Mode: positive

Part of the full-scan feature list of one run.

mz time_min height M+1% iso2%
128.953 3.18 4.1e1 - -
111.979 3.18 1.4e1 - -
223.105 3.19 1.4e1 - -
110.018 3.19 1.0e1 - -
112.017 3.19 8.1e0 - -
146.059 3.20 3.3e1 - -
115.960 3.20 1.0e1 - -
102.012 3.26 1.0e1 - -
186.959 3.27 3.1e1 - -
111.020 3.27 3.0e1 - -
128.949 3.28 3.3e1 - -
110.019 3.28 8.1e0 - -
102.089 3.29 1.7e1 - -
359.229 3.30 3.3e1 - -
111.986 3.30 1.5e1 - -
128.952 3.31 3.4e1 - -
374.226 3.31 2.5e1 - -
158.001 3.31 2.2e1 - -
141.959 3.32 4.7e1 - -
169.048 3.32 8.4e0 - -
171.992 3.33 1.0e1 - -
171.064 3.33 9.2e0 - -
222.113 3.35 1.3e1 - -
110.017 3.36 1.2e1 - -
128.950 3.38 4.1e1 - -
581.147 3.39 1.6e1 - -
112.018 3.40 1.3e1 - -
112.959 3.40 9.1e0 - -
102.019 3.48 8.1e0 - -
128.950 3.50 3.4e1 - -
374.221 3.50 1.1e1 - -
130.011 3.51 1.0e1 - -
171.995 3.51 8.1e0 - -
114.975 3.52 1.0e1 - -
113.059 3.52 9.1e0 - -
159.968 3.54 1.0e1 - -
117.937 3.54 1.0e1 - -
342.177 3.55 1.2e1 - -
154.992 3.57 1.5e1 - -
158.006 3.57 1.4e1 - -
436.171 3.59 3.6e1 25 -
580.141 3.60 6.3e1 - -
607.597 3.60 2.2e1 - -
563.140 3.61 6.0e1 - -
680.067 3.61 1.6e1 - -
436.179 3.62 4.2e1 - -
438.186 3.63 4.4e1 - -
130.157 3.63 2.1e1 - -
111.020 3.64 2.3e1 - -
468.032 3.64 1.4e1 - -
368.105 3.65 1.6e1 - -
449.113 3.66 2.1e1 - -
565.145 3.66 8.1e0 - -
100.507 3.68 1.2e1 - -
130.967 3.69 4.8e1 - -
115.968 3.69 1.3e1 - -
102.092 3.70 1.8e1 - -
655.187 3.70 5.3e1 - -
401.162 3.71 3.6e1 - -
171.990 3.71 8.1e0 - -
186.959 3.72 3.1e1 - -
437.197 3.72 2.2e1 - -
182.980 3.72 9.1e0 - -
159.958 3.73 8.7e0 - -
112.015 3.74 1.1e1 - -
141.958 3.76 4.6e1 - -
186.954 3.76 2.6e1 - -
452.172 3.77 3.0e1 - -
1215.210 3.79 4.7e1 - -
1217.204 3.79 2.3e1 - -
586.529 3.79 1.1e1 - -
608.109 3.80 6.4e1 - -
607.597 3.80 5.0e1 - -
1795.350 3.80 1.9e1 - -
605.124 3.80 1.7e1 - -
358.555 3.80 1.3e1 - -
634.048 3.81 6.5e1 - -
629.136 3.81 1.9e1 - -
158.001 3.81 1.7e1 - -
1184.249 3.81 1.0e1 - -
681.078 3.81 3.9e1 - -
318.039 3.81 1.9e1 - -
102.016 3.81 8.4e0 - -
406.170 3.82 2.9e1 - -
1183.274 3.82 1.3e1 - -
112.960 3.82 9.7e0 - -
603.136 3.83 4.9e1 - -
680.069 3.83 4.7e1 - -
111.983 3.83 1.5e1 - -
727.204 3.84 4.1e1 - -
112.017 3.84 1.4e1 - -
581.727 3.84 1.0e1 - -
113.962 3.85 4.2e1 - -
154.997 3.85 1.2e1 - -
634.061 3.86 5.2e1 - -
608.099 3.86 4.9e1 - -
614.141 3.86 3.7e1 - -
338.546 3.86 2.5e1 - -
1742.379 3.86 1.4e1 - -
461.109 3.86 1.0e1 - -
115.963 3.86 9.5e0 - -
600.103 3.88 2.9e1 67 -
102.094 3.88 2.3e1 - -
422.156 3.89 3.4e1 27 -
587.150 3.89 3.0e1 - -
169.982 3.89 9.1e0 - -
210.150 3.92 9.1e0 - -
665.079 3.92 5.4e1 - -
111.020 3.92 2.6e1 - -
610.147 3.93 5.3e1 - -
333.034 3.93 1.2e1 - -
515.136 3.94 4.1e1 - -
186.954 3.95 2.5e1 - -
110.018 3.96 1.2e1 - -
130.965 3.97 4.2e1 - -
727.205 3.97 6.2e1 - -
339.116 3.97 1.2e1 - -
128.954 4.00 3.5e1 - -
186.959 4.00 2.6e1 - -
337.053 4.01 5.3e1 - -
111.978 4.01 1.3e1 - -
171.988 4.01 1.0e1 - -
337.057 4.02 5.4e1 - -
100.508 4.02 9.1e0 - -
653.312 4.03 3.0e1 - -
593.116 4.05 2.2e1 - -
110.014 4.05 8.1e0 - -
664.059 4.06 5.9e1 - -
1746.339 4.06 3.3e1 - -
603.114 4.06 2.4e1 - -
1151.287 4.07 2.7e1 - -
565.718 4.07 2.7e1 - -
549.150 4.07 2.3e1 - -
1521.298 4.07 2.2e1 - -
664.068 4.08 5.7e1 - -
959.126 4.09 2.0e1 - -
611.164 4.10 6.4e1 - -
1522.311 4.10 1.0e1 - -
611.151 4.11 4.4e1 - -
112.016 4.11 1.4e1 - -
197.115 4.11 9.1e0 - -
158.002 4.12 1.5e1 - -
110.019 4.12 1.2e1 - -
155.003 4.12 9.3e0 - -
111.976 4.13 1.1e1 - -
186.957 4.14 2.7e1 - -
115.967 4.14 1.4e1 - -
156.968 4.14 8.1e0 - -
592.113 4.15 4.4e1 - -
1130.307 4.15 2.3e1 - -
310.039 4.15 2.0e1 - -
610.267 4.15 1.8e1 - -
587.130 4.16 5.8e1 - -
619.071 4.16 4.9e1 - -
1183.212 4.16 4.4e1 - -
1129.289 4.16 4.2e1 - -
445.111 4.16 1.9e1 - -
618.569 4.16 1.7e1 - -
331.058 4.16 1.5e1 - -
111.020 4.17 3.3e1 - -
551.138 4.18 2.5e1 - -
1151.299 4.18 2.5e1 - -
659.078 4.18 1.9e1 - -
581.138 4.21 1.1e1 - -
110.015 4.21 9.1e0 - -
113.967 4.22 4.6e1 - -
656.191 4.23 1.2e1 - -
111.981 4.24 1.5e1 - -
186.954 4.24 3.3e1 - -
100.505 4.24 1.0e1 - -
567.170 4.27 1.4e1 - -
110.020 4.27 1.4e1 - -
115.967 4.27 1.4e1 - -
449.121 4.27 1.3e1 - -
341.142 4.27 1.2e1 - -
1242.235 4.29 4.2e1 - -
339.072 4.29 2.9e1 - -
100.508 4.31 1.0e1 - -
157.999 4.32 1.8e1 - -
102.011 4.33 8.1e0 - -
113.965 4.34 5.5e1 - -
186.962 4.34 3.0e1 - -
112.017 4.35 1.5e1 - -
111.987 4.37 1.4e1 - -
742.192 4.37 1.0e1 - -
395.101 4.38 2.2e1 - -
756.196 4.39 2.8e1 - -
105.035 4.39 2.6e1 - -
520.335 4.39 9.1e0 - -
566.162 4.40 3.2e1 - -
147.040 4.40 3.1e1 - -
771.205 4.40 2.9e1 - -
779.181 4.40 2.3e1 - -
664.067 4.40 1.9e1 - -
665.075 4.41 1.9e1 - -
115.967 4.41 1.5e1 - -
184.985 4.41 8.2e0 - -
819.197 4.41 3.8e1 - -
840.116 4.41 3.8e1 - -
785.196 4.41 1.8e1 - -
141.957 4.42 4.4e1 - -
801.187 4.42 2.9e1 - -
596.172 4.43 3.6e1 - -
102.090 4.45 1.8e1 - -
182.972 4.46 1.0e1 - -
593.149 4.47 1.9e1 - -
141.960 4.49 5.1e1 - -
111.982 4.49 1.9e1 - -
158.001 4.50 1.8e1 - -
801.217 4.51 3.1e1 - -
186.955 4.51 2.6e1 - -
565.164 4.54 3.5e1 - -
235.179 4.54 1.1e1 - -
597.190 4.54 9.1e0 - -
112.959 4.56 1.7e1 - -
147.042 4.56 1.3e1 - -
130.004 4.57 8.5e0 - -
102.089 4.57 1.9e1 - -
158.004 4.59 1.6e1 - -
143.117 4.59 8.1e0 - -
461.768 4.60 1.5e1 - -
128.953 4.61 5.2e1 - -
163.133 4.62 2.7e1 - -
347.169 4.63 5.8e1 - -
114.968 4.63 1.2e1 - -
554.225 4.63 2.2e1 - -
110.017 4.63 1.6e1 - -
193.086 4.63 1.3e1 - -
182.966 4.63 1.1e1 - -
595.156 4.65 3.4e1 - -
359.142 4.65 2.8e1 - -
565.150 4.65 2.0e1 - -
544.094 4.65 1.3e1 - -
137.061 4.66 3.1e1 - -
186.958 4.67 3.4e1 - -
100.507 4.68 1.1e1 - -
578.152 4.68 9.1e0 - -
331.151 4.68 5.3e1 - -
115.966 4.69 1.3e1 - -
112.963 4.69 1.2e1 - -
159.969 4.69 1.0e1 - -
112.015 4.71 1.4e1 - -
130.007 4.72 1.0e1 - -
100.509 4.73 1.1e1 - -
114.974 4.74 1.3e1 - -
169.981 4.74 1.2e1 - -
130.967 4.74 5.4e1 - -
655.191 4.75 5.0e1 - -
236.941 4.75 8.1e0 - -
479.115 4.76 4.3e1 - -
271.059 4.76 3.1e1 - -
344.248 4.76 1.1e1 - -
102.015 4.77 1.4e1 - -
139.993 4.79 1.1e1 - -
577.151 4.79 2.9e1 - -
112.017 4.80 1.5e1 - -
145.931 4.81 1.4e1 - -
110.018 4.81 1.2e1 - -
186.956 4.82 3.4e1 - -
111.981 4.82 2.2e1 - -
143.956 4.82 8.1e0 - -
595.167 4.83 3.4e1 - -
207.064 4.83 1.9e1 - -
102.092 4.84 2.0e1 - -
428.071 4.84 1.7e1 - -
112.014 4.84 1.3e1 - -
115.963 4.84 1.2e1 - -
147.046 4.85 4.3e1 - -
854.140 4.85 3.7e1 - -
159.960 4.85 9.1e0 - -
195.067 4.85 1.9e1 - -
1234.335 4.86 4.5e1 - -
211.135 4.86 8.1e0 - -
827.122 4.87 2.8e1 - -
1595.339 4.87 2.4e1 - -
774.466 4.88 2.6e1 - -
413.566 4.88 1.6e1 - -
169.973 4.89 1.0e1 - -
341.140 4.89 9.1e0 - -
171.991 4.91 1.0e1 - -
158.007 4.92 1.4e1 - -
169.978 4.95 1.3e1 - -
102.089 4.95 1.2e1 - -
130.004 4.95 1.0e1 - -
225.073 4.95 9.6e0 - -
182.191 4.96 4.4e1 - -
355.115 4.96 2.9e1 - -
115.967 4.96 1.8e1 - -
114.970 4.97 1.2e1 - -
155.001 4.98 1.6e1 - -
596.171 4.98 1.3e1 - -
659.199 4.99 6.0e1 - -
671.184 4.99 3.7e1 - -
130.966 5.00 4.8e1 - -
177.049 5.00 1.2e1 - -
112.017 5.01 2.0e1 - -
102.092 5.01 1.5e1 - -
111.517 5.01 1.0e1 - -
114.977 5.01 1.0e1 - -
110.017 5.03 2.3e1 - -
112.013 5.04 1.6e1 - -
110.021 5.07 2.0e1 - -
331.079 5.07 1.1e1 - -
527.149 5.08 3.9e1 - -
112.960 5.09 1.5e1 - -
114.970 5.10 1.5e1 - -
158.008 5.11 1.6e1 - -
100.509 5.12 1.5e1 - -
139.986 5.12 9.1e0 - -
159.967 5.12 9.5e0 - -
128.951 5.14 4.6e1 - -
115.965 5.15 1.3e1 - -
639.194 5.17 4.4e1 - -
773.242 5.17 1.9e1 - -
655.191 5.17 1.3e1 - -
112.017 5.18 2.1e1 - -
145.934 5.18 1.3e1 - -
128.957 5.18 3.8e1 - -
154.997 5.20 1.7e1 - -
100.507 5.20 1.2e1 - -
477.279 5.20 8.1e0 - -
114.976 5.21 8.1e0 - -
111.986 5.22 1.6e1 - -
171.997 5.22 1.3e1 - -
102.090 5.24 1.5e1 - -
186.959 5.25 3.8e1 - -
111.981 5.25 2.2e1 - -
169.978 5.25 1.4e1 - -
102.017 5.25 1.2e1 - -
114.970 5.26 1.4e1 - -
401.164 5.26 1.4e1 - -
875.203 5.27 1.0e1 - -
149.020 5.29 9.1e0 - -
492.128 5.29 6.6e1 - -
588.074 5.29 6.3e1 - -
1039.185 5.29 5.1e1 - -
590.076 5.29 2.8e1 - -
145.932 5.29 1.5e1 - -
592.058 5.30 5.6e1 32 -
522.243 5.30 2.2e1 - -
495.792 5.30 1.1e1 - -
528.164 5.31 3.0e1 - -
829.181 5.32 6.4e1 - -
211.094 5.32 1.1e1 - -
128.949 5.33 5.0e1 - -
508.118 5.33 3.4e1 - -
845.227 5.34 2.0e1 - -
115.967 5.34 1.7e1 - -
799.160 5.34 1.0e1 - -
102.095 5.35 1.1e1 - -
836.267 5.39 2.6e1 - -
835.260 5.39 2.4e1 - -
158.004 5.40 1.3e1 - -
110.019 5.40 1.8e1 - -
186.958 5.41 3.9e1 - -
154.993 5.42 1.9e1 - -
100.508 5.43 1.6e1 - -
143.958 5.43 8.1e0 - -
142.967 5.44 9.1e0 - -
719.231 5.45 4.4e1 - -
111.019 5.46 4.7e1 - -
102.092 5.46 1.8e1 - -
659.200 5.47 5.9e1 - -
154.999 5.47 1.9e1 - -
100.511 5.48 1.2e1 - -
186.955 5.49 4.3e1 - -
158.003 5.49 1.9e1 - -
744.222 5.50 4.3e1 - -
169.979 5.50 1.9e1 - -
745.193 5.52 5.1e1 - -
720.229 5.53 1.9e1 - -
671.212 5.53 1.7e1 - -
497.202 5.61 2.0e1 - -
137.985 5.62 8.8e0 - -
493.142 5.64 1.7e1 - -
114.968 5.64 1.1e1 - -
115.964 5.65 1.5e1 - -
126.961 5.65 1.3e1 - -
171.995 5.66 1.3e1 - -
155.000 5.67 1.8e1 - -
156.965 5.67 9.1e0 - -
114.973 5.68 9.1e0 - -
149.950 5.68 8.1e0 - -
741.203 5.70 2.0e1 - -
112.016 5.71 2.4e1 - -
579.128 5.72 2.3e1 - -
493.138 5.72 1.0e1 - -
771.214 5.74 6.3e1 - -
117.966 5.75 8.1e0 - -
213.150 5.77 5.0e1 - -
115.966 5.77 1.7e1 - -
128.953 5.79 5.1e1 - -
429.997 5.79 1.4e1 - -
579.129 5.80 5.1e1 - -
130.968 5.81 6.6e1 - -
186.958 5.81 4.1e1 - -
110.018 5.82 1.6e1 - -
102.013 5.83 8.1e0 - -
169.979 5.84 1.5e1 - -
210.025 5.85 1.6e1 - -
